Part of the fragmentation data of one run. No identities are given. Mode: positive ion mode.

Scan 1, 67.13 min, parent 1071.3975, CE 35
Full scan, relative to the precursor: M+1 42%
  1055.8383:100
  981.3430:57
  444.3400:44
  805.1783:36
  1035.4915:27
  991.7750:21
  691.4426:21
  1066.6101:19
  984.9543:19
  815.9659:18
  910.0226:17
  589.4741:15
  1008.4656:15
  1053.7585:14

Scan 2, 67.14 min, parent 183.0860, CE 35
  164.9838:100
  147.0508:65
  128.9841:12
  68.9252:4
  141.8651:4
  98.9406:3
  110.9707:3

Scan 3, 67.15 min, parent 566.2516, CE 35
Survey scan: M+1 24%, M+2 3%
  548.4321:100
  306.0272:74
  324.0818:55
  419.3102:39
  547.7058:32
  404.3365:22
  401.2978:21
  473.2935:20
  177.0143:20
  316.2050:17
  556.6651:16
  522.4451:15
  437.2579:15
  271.1785:15

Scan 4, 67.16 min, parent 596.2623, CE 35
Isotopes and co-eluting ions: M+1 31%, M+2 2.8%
  564.2255:100
  565.2853:30
  578.3995:4
  435.2686:3
  449.3062:2
  521.2258:2

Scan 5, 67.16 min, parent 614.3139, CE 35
  595.4925:100
  596.4870:81
  582.1604:41
  564.3659:38
  581.4884:35
  467.0071:25
  605.0559:20
  540.9330:17
  435.3657:16
  525.5781:16
  582.7772:14
  578.4112:13
  417.1197:13
  484.1159:13

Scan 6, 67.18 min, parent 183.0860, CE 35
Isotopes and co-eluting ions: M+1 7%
  165.0048:100
  146.9856:62
  128.9589:12
  68.9191:5
  111.0388:4
  141.9176:3
  99.0029:3

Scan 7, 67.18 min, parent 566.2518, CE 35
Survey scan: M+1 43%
  548.3848:100
  306.0761:59
  419.1457:49
  324.0839:42
  547.7806:32
  401.2501:31
  473.3269:23
  404.3925:22
  271.0966:21
  177.0326:20
  288.1447:17
  436.3104:16
  272.1213:15
  434.1236:14

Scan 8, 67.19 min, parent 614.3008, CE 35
  596.2759:100
  595.1953:63
  582.2120:41
  467.3269:37
  581.0801:24
  597.2884:18
  438.4982:15
  564.4553:15
  425.3674:14
  605.4415:13
  449.4434:13
  414.4229:13
  540.1843:12
  341.2472:11

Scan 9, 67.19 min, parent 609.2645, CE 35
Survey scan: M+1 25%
  591.3450:100
  590.3353:37
  543.9617:21
  548.6563:15
  573.2164:14
  439.4308:13
  433.3185:12
  483.0776:10
  574.1283:10
  571.3372:9
  564.7180:9
  546.6870:9
  549.3380:9
  406.3742:8

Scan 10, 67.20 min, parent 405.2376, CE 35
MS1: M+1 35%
  387.3150:100
  388.3223:35
  225.1414:21
  369.3315:16
  370.3665:13
  360.3467:9
  377.3526:7
  259.1409:6
  276.2490:6
  359.2398:6
  129.9812:5
  263.1706:5
  258.2439:4
  386.4279:4

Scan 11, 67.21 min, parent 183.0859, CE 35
  164.9934:100
  147.0836:60
  129.0355:11
  69.0065:4
  111.0027:4
  141.9911:3
  98.9698:3

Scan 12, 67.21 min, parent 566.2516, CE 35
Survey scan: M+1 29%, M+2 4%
  548.3561:100
  306.1459:51
  324.1160:41
  419.4201:33
  404.3525:19
  271.0856:19
  401.4008:18
  437.3184:13
  473.3896:13
  177.0408:13
  547.3317:12
  557.1033:11
  272.0879:11
  179.1166:10

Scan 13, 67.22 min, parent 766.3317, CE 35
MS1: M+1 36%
  637.3038:100
  748.3747:24
  361.1594:24
  619.3065:24
  562.2432:20
  403.3205:16
  550.2451:14
  475.2071:8
  395.3111:8
  691.3817:8
  673.3450:7
  490.1702:7
  320.2061:6
  431.2175:6

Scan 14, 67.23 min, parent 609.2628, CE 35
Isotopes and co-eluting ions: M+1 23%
  591.3558:100
  590.4956:84
  535.1901:23
  461.4084:23
  483.0158:22
  599.5938:18
  573.8264:17
  510.2825:17
  549.2792:17
  391.2767:16
  433.3653:16
  521.4150:15
  434.4755:13
  533.2687:12

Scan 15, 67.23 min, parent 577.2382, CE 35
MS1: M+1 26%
  559.3731:100
  401.1964:38
  403.4025:34
  541.2506:20
  402.3393:20
  523.2642:9
  424.9296:8
  542.3886:8
  430.2012:7
  531.3074:5
  406.9827:5
  448.3934:5
  289.0814:5
  560.4656:5

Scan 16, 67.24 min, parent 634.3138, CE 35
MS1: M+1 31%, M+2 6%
  505.2368:100
  359.2850:78
  402.2889:21
  488.3904:13
  385.2308:12
  209.1212:10
  559.4536:8
  274.2138:6
  413.2980:5
  313.2480:5
  616.4785:4
  615.5576:4
  437.4123:3
  327.3525:3

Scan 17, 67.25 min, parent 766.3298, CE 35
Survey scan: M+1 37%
  637.3141:100
  562.3425:23
  361.2570:21
  619.4009:17
  748.5751:17
  403.3350:13
  691.2704:11
  550.3148:11
  747.8760:9
  395.2233:9
  343.2348:7
  475.3084:5
  449.1544:5
  524.3635:5

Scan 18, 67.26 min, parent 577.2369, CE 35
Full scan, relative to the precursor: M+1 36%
  559.2940:100
  403.3619:42
  401.1973:24
  402.2886:22
  541.2817:19
  542.3975:10
  523.2573:8
  560.3775:7
  448.3728:6
  425.2724:5
  407.2422:5
  430.3210:5
  289.0858:4
  177.0865:4

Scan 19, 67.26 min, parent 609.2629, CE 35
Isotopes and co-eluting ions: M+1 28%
  591.3569:100
  590.4345:94
  599.4538:27
  564.4264:20
  433.5190:17
  563.0212:14
  548.8942:14
  544.4928:13
  427.1111:13
  462.5518:12
  455.3326:10
  484.5500:10
  437.2177:10
  455.9412:9

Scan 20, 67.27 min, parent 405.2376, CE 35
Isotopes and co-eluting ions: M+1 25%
  387.2936:100
  388.3245:39
  225.1531:19
  370.2517:19
  369.2932:17
  386.6554:13
  360.2777:9
  359.2057:8
  259.2154:7
  263.1812:6
  377.4517:5
  276.3417:5
  130.0406:4
  341.2448:4

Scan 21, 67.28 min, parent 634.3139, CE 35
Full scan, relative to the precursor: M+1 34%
  505.2844:100
  359.2339:64
  506.2592:20
  402.2242:19
  360.1850:16
  208.9954:11
  385.2988:9
  488.3444:9
  559.3685:8
  313.1616:5
  274.1861:4
  403.2902:4
  413.2911:4
  235.0566:3

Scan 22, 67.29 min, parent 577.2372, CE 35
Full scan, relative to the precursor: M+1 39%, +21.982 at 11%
  559.2812:100
  403.2466:40
  401.2946:30
  541.2833:27
  402.2892:23
  523.2930:10
  448.3262:9
  531.3133:7
  430.3750:7
  560.3381:7
  542.3723:7
  425.1253:6
  177.0199:6
  407.2980:5

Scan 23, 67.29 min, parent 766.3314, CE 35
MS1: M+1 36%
  637.2723:100
  748.4572:23
  619.3959:21
  361.2805:19
  562.2554:17
  403.2685:13
  550.2698:12
  395.2853:11
  691.2200:9
  490.3079:6
  449.2634:5
  524.3993:5
  320.1096:5
  544.1883:5

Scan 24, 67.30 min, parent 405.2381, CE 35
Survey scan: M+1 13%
  387.3233:100
  388.3065:39
  369.2993:19
  225.1650:19
  370.3236:15
  386.6979:7
  276.2088:6
  259.1965:6
  360.4158:6
  263.2347:5
  359.3723:4
  129.9540:4
  342.2529:4
  377.4565:4

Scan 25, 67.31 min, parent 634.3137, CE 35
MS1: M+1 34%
  505.2791:100
  359.2257:85
  402.1612:24
  209.1110:13
  385.3145:11
  559.4291:11
  488.4308:11
  313.1906:8
  274.0585:5
  616.3444:5
  327.2761:4
  437.1393:4
  413.2682:3
  235.0320:3

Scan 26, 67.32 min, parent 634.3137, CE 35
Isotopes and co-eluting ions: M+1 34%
  505.2689:100
  359.2261:67
  506.3472:22
  402.1954:17
  360.2797:14
  209.0364:10
  385.1702:10
  488.3373:10
  559.3797:8
  274.2023:5
  403.2896:5
  616.3885:3
  313.1975:3
  303.1959:3

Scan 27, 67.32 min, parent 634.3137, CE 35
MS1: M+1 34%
  506.2679:100
  360.2228:55
  359.2239:32
  507.3765:23
  505.2348:20
  403.2166:16
  361.2933:14
  209.0520:11
  560.2998:10
  489.3737:9
  386.3533:9
  402.2516:7
  385.3257:5
  414.2489:5

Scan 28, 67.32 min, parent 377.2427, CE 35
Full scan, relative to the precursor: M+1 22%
  359.3116:100

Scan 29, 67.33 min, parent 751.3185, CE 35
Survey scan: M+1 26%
  604.4875:100
  603.4238:18
  475.3819:10
  622.4378:9
  732.7786:4
  733.5770:3
  621.3297:3
  586.4497:2
  380.2299:2

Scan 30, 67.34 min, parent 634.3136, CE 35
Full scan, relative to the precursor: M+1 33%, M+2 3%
  505.2759:100
  359.2234:73
  506.3364:22
  402.1882:17
  360.2242:15
  488.3386:12
  209.1015:11
  559.3534:9
  385.3132:8
  274.1748:5
  313.2122:4
  327.3407:4
  403.3028:4
  560.4074:3

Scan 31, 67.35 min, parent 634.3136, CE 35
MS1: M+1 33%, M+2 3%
  506.2819:100
  360.2255:54
  359.2581:31
  507.2758:28
  505.3279:22
  361.2361:17
  403.2294:13
  489.2958:11
  209.1281:9
  560.3205:9
  402.3593:9
  386.2794:9
  210.0552:5
  274.2005:4

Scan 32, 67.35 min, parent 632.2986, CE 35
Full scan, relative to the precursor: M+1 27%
  382.3669:100
  485.3774:91
  295.0999:69
  356.2839:50
  503.3860:48
  400.2546:37
  557.4904:23
  384.3470:21
  299.0320:19
  614.3998:16
  357.2684:15
  204.0566:14
  307.0414:13
  417.3600:12

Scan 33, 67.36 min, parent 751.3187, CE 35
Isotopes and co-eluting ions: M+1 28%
  604.4174:100
  603.4188:19
  622.3763:9
  475.2317:8
  733.5438:4
  621.2534:3
  732.5845:2
  586.2924:2
  380.2839:2

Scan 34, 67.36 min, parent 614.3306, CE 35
  582.3353:100
  581.5942:49
  595.5783:18
  596.5581:18
  453.2900:14
  564.3530:13
  372.3429:11
  467.2866:8
  585.5685:7
  278.2354:6
  308.1092:6
  508.9557:5
  435.4149:5
  459.2310:5

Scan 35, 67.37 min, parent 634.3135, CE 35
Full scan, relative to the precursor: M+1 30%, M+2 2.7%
  506.2889:100
  360.2579:60
  359.2689:33
  505.3407:27
  507.3743:25
  403.2347:17
  489.3373:15
  560.3801:13
  361.2759:13
  209.0800:8
  402.2532:7
  386.3817:6
  210.0644:5
  404.1907:5

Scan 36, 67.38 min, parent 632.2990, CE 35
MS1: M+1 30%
  382.3707:100
  485.2305:71
  295.1437:62
  356.3013:41
  503.2045:39
  400.2462:31
  384.3062:19
  357.3347:16
  557.3917:16
  299.0436:11
  307.1888:11
  417.3259:10
  204.0277:10
  614.3231:9

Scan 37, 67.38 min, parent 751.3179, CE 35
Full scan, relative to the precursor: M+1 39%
  604.3842:100
  603.5537:20
  475.4434:9
  622.4151:6
  380.1901:4
  733.3875:4
  621.3349:3
  277.0962:2
  509.3220:2

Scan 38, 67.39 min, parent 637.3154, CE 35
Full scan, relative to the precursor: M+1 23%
  507.3076:100
  361.2803:54
  506.4576:29
  360.2762:27
  359.2903:18
  404.3008:15
  508.3723:13
  505.2740:11
  561.4163:10
  362.2833:9
  490.3431:9
  403.2108:7
  387.2564:6
  211.1559:6

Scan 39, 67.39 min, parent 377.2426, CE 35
  359.2768:100
  360.3857:3

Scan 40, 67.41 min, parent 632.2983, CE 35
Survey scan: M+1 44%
  382.3096:100
  485.2226:75
  295.1527:64
  356.2933:36
  400.2302:30
  503.2095:28
  557.5206:19
  357.3161:17
  384.4388:13
  349.2249:13
  307.1080:12
  204.1123:12
  299.0839:11
  300.1547:9

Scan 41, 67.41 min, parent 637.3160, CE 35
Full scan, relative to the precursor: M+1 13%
  507.3239:100
  361.3022:48
  360.3994:29
  506.2650:20
  359.3317:16
  404.2461:15
  508.3504:13
  490.2995:11
  505.3087:11
  362.3252:9
  387.2707:7
  561.3845:7
  211.1252:7
  403.3583:7

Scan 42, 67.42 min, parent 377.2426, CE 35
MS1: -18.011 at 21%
  359.3280:100
  360.4280:4

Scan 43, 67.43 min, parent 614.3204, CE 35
  582.4023:100
  581.6486:61
  596.3960:59
  453.2416:27
  595.3618:22
  564.4186:18
  549.3215:11
  554.4470:11
  401.8378:11
  353.3749:8
  540.6761:8
  467.2156:8
  580.3970:8
  567.7496:7

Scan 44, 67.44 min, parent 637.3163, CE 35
  507.2936:100
  361.2643:55
  506.4164:34
  360.3087:26
  508.4016:17
  359.2478:16
  404.2189:14
  490.3143:12
  362.3226:11
  561.4296:9
  505.2559:8
  387.2703:7
  209.0771:6
  211.1054:6

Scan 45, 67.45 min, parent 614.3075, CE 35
  582.2835:100
  596.4216:50
  581.2899:46
  595.4803:27
  452.9728:16
  541.2958:15
  372.2206:14
  401.9777:10
  564.0632:10
  417.2129:10
  533.2538:7
  435.1028:7
  467.4692:7
  597.3344:6

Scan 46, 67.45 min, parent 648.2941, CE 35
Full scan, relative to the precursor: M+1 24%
  501.3958:100
  519.2684:22
  573.3444:19
  297.0710:18
  630.6173:13
  473.4759:13
  483.2998:13
  309.1887:12
  444.2897:10
  459.3765:9
  315.3162:8
  323.1241:7
  373.3279:6
  269.2214:5

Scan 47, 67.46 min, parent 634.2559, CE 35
  505.3689:100
  359.2151:81
  402.1887:25
  209.1015:15
  559.3563:13
  488.3688:11
  385.3345:10
  313.2176:7
  274.1514:6
  616.4695:5
  413.2860:4
  327.3441:3
  437.2530:3
  207.0894:3

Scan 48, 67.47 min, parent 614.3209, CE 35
  581.4810:100
  582.4007:84
  596.3236:70
  595.3065:39
  453.1686:28
  554.7208:25
  467.3940:24
  417.1482:18
  484.7331:18
  569.4810:15
  372.1946:15
  586.7561:12
  585.7746:12
  478.1165:11

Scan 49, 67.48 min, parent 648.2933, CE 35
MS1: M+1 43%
  501.3184:100
  519.3287:30
  297.2960:29
  573.2997:22
  473.4064:17
  309.1708:14
  444.4127:13
  483.4999:12
  327.2698:11
  629.3729:10
  419.4041:10
  459.4882:9
  630.4463:7
  311.1173:7

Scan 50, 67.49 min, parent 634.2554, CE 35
  505.2825:100
  359.2547:88
  402.2667:19
  209.1209:15
  385.2345:13
  559.3703:11
  488.4163:11
  413.2888:6
  313.1464:5
  616.4403:5
  274.1997:4
  303.1072:3
  235.1494:3
  353.1909:3

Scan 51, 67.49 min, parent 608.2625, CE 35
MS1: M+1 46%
  590.2717:100
  461.4060:33
  564.4416:3

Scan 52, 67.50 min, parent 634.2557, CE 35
  505.2715:100
  359.2418:77
  402.3043:22
  488.3791:13
  209.1043:13
  385.2798:13
  559.3669:13
  313.0919:6
  274.1230:5
  413.3330:4
  327.2706:4
  616.3314:3
  277.2788:3
  303.2641:2

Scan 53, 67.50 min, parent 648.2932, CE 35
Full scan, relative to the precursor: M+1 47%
  501.4208:100
  519.1163:28
  573.4107:25
  483.2797:24
  297.0211:22
  459.3962:17
  630.4324:14
  473.3872:14
  309.1796:9
  444.2151:9
  323.1646:8
  398.3439:7
  311.1489:6
  416.9374:6

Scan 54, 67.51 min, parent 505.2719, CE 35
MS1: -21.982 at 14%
  359.3126:100
  209.0740:23
  488.3037:22
  487.3077:10
  168.9865:7
  223.1283:7
  413.2238:6
  177.0640:6
  191.1815:5
  495.8886:5
  303.2041:4
  263.1860:4
  353.1526:4
  445.4380:4

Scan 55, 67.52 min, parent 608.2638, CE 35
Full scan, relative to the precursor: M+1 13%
  590.3448:100
  461.3925:26
  589.6762:6
  576.7131:4
  314.2808:3
  564.5198:2
  591.2592:2
  562.3604:2
  575.9587:2

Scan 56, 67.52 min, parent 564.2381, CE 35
  520.3566:100
  489.3329:9
  445.3642:9
  435.2617:5
  502.4068:5
  546.3331:4
  417.3497:3

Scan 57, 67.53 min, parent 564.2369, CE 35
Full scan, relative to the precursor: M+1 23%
  520.3466:100
  445.3599:6
  489.3834:5
  502.4526:5
  435.2671:3
  546.2800:3
  417.3451:3
  423.3669:2

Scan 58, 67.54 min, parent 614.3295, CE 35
  581.5229:100
  596.3917:77
  582.4452:66
  595.4606:40
  564.4863:25
  453.2543:24
  605.2852:16
  467.4330:15
  580.5923:14
  548.4634:10
  539.4031:10
  401.8597:9
  406.1731:9
  521.1606:9

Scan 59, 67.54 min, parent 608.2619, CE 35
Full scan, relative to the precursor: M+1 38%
  590.2378:100
  461.3279:23
  576.5350:4
  599.4822:3
  561.9572:3

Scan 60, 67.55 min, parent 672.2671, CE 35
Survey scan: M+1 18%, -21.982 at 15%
  312.0962:100
  654.6718:46
  543.4000:46
  653.9657:17
  294.1498:14
  639.0545:13
  609.4463:12
  598.4490:12
  395.4133:11
  314.2635:10
  663.5592:10
  369.2322:8
  336.3876:8
  301.1299:7

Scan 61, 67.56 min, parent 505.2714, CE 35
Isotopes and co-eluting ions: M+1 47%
  359.1858:100
  488.4251:22
  209.1221:20
  487.3449:11
  177.1004:9
  486.5814:6
  223.1555:5
  169.0706:5
  235.0737:5
  207.1371:4
  384.1852:4
  445.5190:3
  385.3872:3
  313.2063:3

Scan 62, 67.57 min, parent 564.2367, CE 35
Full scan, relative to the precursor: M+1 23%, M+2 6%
  520.3523:100
  445.3055:8
  502.3695:5
  489.2756:4
  546.4496:3
  435.3127:2

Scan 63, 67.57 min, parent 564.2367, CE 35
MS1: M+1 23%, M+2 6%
  520.3635:100
  521.3616:45
  271.1369:8
  445.3059:5
  502.3704:4
  489.2264:4
  446.3694:4
  433.2516:4
  503.3976:3
  546.3018:2
  423.2965:2
  417.2603:2

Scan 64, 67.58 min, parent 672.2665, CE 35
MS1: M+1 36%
  312.2146:100
  654.3786:76
  543.2329:51
  597.5341:25
  491.9167:23
  414.1905:19
  653.1558:12
  626.3692:10
  640.4518:10
  442.2841:10
  499.5556:10
  617.6723:10
  636.4156:10
  586.7443:10

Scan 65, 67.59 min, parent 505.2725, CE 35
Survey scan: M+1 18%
  359.2859:100
  209.0550:18
  488.3861:18
  487.1659:16
  431.3859:7
  194.9783:6
  169.0615:6
  313.1613:5
  249.0479:5
  177.0943:5
  203.0690:4
  222.9715:4
  301.1476:4
  385.3031:4

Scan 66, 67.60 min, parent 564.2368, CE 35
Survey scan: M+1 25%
  520.3702:100
  521.3583:40
  445.2900:7
  502.3454:4
  271.1626:4
  489.2013:3
  503.4551:3
  446.4106:3
  433.2524:2

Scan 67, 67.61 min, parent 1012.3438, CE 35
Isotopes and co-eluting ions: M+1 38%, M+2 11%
  883.4664:100
  808.3909:32
  937.3940:18
  865.3309:14
  994.3927:13
  566.1990:11
  641.3191:9
  607.3442:8
  736.2125:7
  770.2665:5
  796.3788:5
  532.3318:3
  538.2853:3
  695.2154:3

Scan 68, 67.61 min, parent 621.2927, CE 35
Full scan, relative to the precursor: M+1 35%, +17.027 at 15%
  474.3574:100
  475.3763:11
  603.4234:3

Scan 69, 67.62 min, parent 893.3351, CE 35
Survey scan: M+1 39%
  874.6292:100
  857.4697:61
  875.5610:53
  846.1224:52
  764.0287:49
  755.1913:39
  403.4343:33
  514.0074:32
  651.7539:30
  868.1675:29
  601.4268:28
  870.1590:26
  860.1188:26
  453.3747:24

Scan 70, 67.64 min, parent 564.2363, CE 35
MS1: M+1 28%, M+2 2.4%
  520.3664:100
  521.3460:43
  445.2938:6
  502.3527:5
  271.1567:3
  446.3216:3
  489.3013:2

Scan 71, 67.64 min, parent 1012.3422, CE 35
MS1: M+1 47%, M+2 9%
  883.3702:100
  808.3972:27
  937.3087:23
  865.3837:17
  566.2142:13
  994.5032:12
  641.2905:9
  607.3523:9
  736.2490:8
  796.4718:7
  770.2343:6
  538.2322:5
  695.2983:4
  532.1882:3

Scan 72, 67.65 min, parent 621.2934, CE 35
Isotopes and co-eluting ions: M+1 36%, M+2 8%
  474.3399:100
  475.4066:12
  603.2335:2

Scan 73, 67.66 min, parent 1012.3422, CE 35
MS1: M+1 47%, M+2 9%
  883.3894:100
  884.3705:41
  808.3037:30
  937.3813:23
  865.3794:16
  566.1635:13
  607.2324:13
  809.3223:12
  994.4261:11
  641.2558:11
  736.4067:11
  938.4133:9
  796.4479:8
  770.3051:7

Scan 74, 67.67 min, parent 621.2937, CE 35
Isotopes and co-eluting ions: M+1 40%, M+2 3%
  474.3456:100
  475.3845:11

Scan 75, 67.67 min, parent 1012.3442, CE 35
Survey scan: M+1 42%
  883.3660:100
  808.3186:29
  937.5000:23
  865.3501:16
  566.1573:13
  994.3601:11
  607.2624:10
  641.3647:10
  796.4203:6
  770.4161:6
  736.3447:6
  532.2184:5
  538.2466:4
  695.3313:4

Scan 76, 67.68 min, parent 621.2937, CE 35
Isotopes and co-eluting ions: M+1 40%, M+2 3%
  474.3262:100
  475.3401:38
  476.4024:3
  492.2328:3

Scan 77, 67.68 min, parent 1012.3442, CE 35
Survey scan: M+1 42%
  883.4204:100
  884.3939:31
  808.3616:28
  937.3508:20
  865.4023:16
  566.2327:14
  994.4579:13
  607.2003:12
  641.2677:10
  809.3503:9
  938.4565:8
  736.3193:7
  796.4178:7
  770.2332:6

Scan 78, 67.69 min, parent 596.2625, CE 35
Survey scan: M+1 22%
  546.4112:100
  449.2461:75
  563.6277:67
  578.3393:65
  521.4057:52
  564.5180:47
  417.3237:40
  467.2648:20
  577.5857:11
  520.4087:10
  435.3751:9
  489.3195:9
  503.3797:7
  315.1182:6

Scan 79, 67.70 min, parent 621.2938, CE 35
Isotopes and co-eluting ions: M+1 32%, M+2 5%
  474.3428:100
  475.3308:37
  492.2073:3
  476.3763:3
  603.3076:2

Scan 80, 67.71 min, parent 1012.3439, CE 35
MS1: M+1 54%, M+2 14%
  883.3889:100
  884.4044:34
  808.3571:26
  937.3749:18
  865.4028:12
  994.3947:10
  566.2284:10
  641.3004:9
  607.2615:9
  809.3964:9
  736.3257:7
  938.3726:7
  796.4343:6
  770.3430:6

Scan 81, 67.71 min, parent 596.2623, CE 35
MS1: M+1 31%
  546.4188:100
  578.3265:70
  563.6365:66
  449.2852:66
  521.3503:54
  564.4366:48
  417.2878:33
  467.3511:16
  435.3145:14
  489.2732:9
  577.5478:9
  390.1093:9
  520.1382:5
  503.4647:4

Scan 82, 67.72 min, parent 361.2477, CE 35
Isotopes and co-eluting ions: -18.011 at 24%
  284.2567:100
  343.3713:79
  162.0125:74
  326.2687:72
  207.1702:69
  206.0494:50
  189.0350:33
  205.1158:21
  148.0709:16
  325.3509:16
  161.0893:15
  298.3324:12
  308.2784:11
  316.1418:11

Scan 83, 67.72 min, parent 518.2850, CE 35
  288.1974:100
  158.9783:37
  500.2694:31
  290.2271:12
  147.0503:10
  486.1776:8
  276.1815:6
  372.1963:6
  337.3084:5
  257.0681:5
  443.3135:5
  501.3616:4
  184.1763:4
  490.1369:4

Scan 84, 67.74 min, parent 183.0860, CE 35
  164.9908:100
  146.9757:66
  129.0415:13
  69.0372:4
  141.8882:4
  99.0608:3
  110.9750:3

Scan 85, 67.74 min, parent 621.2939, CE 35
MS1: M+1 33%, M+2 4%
  474.3631:100
  475.3528:38
  476.3814:3
  492.2075:3
  603.4855:2

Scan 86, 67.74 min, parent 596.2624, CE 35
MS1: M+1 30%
  546.3460:100
  563.6739:76
  449.2744:75
  578.2259:75
  521.3340:54
  564.4435:47
  417.2855:38
  467.3143:16
  435.3428:13
  489.2101:8
  520.1453:7
  390.1469:6
  562.5953:4
  289.2209:4

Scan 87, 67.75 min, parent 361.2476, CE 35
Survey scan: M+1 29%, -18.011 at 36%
  284.2240:100
  207.1602:95
  343.3127:82
  326.3242:82
  162.0503:65
  206.0749:64
  189.0139:35
  205.0772:23
  298.3167:19
  161.0500:16
  325.1814:13
  186.0102:11
  344.2692:11
  148.1046:11

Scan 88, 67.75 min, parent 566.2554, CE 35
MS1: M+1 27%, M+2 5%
  521.4033:100
  522.4091:50
  520.5920:12
  548.4642:7
  446.3564:6
  503.4708:4
  447.3087:4
  419.2503:3
  504.4386:2
  547.5233:2

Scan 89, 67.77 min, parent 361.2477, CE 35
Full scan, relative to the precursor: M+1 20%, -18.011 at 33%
  284.2704:100
  207.1273:85
  343.2660:82
  326.3134:68
  162.1194:59
  206.0949:48
  205.1124:29
  189.1244:25
  161.1465:18
  298.2659:15
  148.0658:13
  199.9946:12
  308.3837:11
  193.1046:10

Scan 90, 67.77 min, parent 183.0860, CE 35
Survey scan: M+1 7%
  164.9887:100
  146.9777:59
  129.0206:10
  68.9999:4
  141.9007:4
  110.9617:4
  98.9886:3

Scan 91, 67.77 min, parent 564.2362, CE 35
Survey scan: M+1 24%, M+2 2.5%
  521.3907:100
  522.3459:47
  520.4808:9
  446.3561:7
  548.3725:6
  503.3903:4
  447.3741:3
  504.4012:3
  419.2936:2
  490.3243:2
  424.2672:2

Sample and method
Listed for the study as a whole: Petroselinum crispum, blank sample
Mass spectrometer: LTQ-FT (Thermo Fisher Scientific)
Sample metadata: treatment: cultivation shelf grown; tissue: root; organism: Petroselinum crispum; cultivar: Paramount
Title: LC-MS analysis of parsley
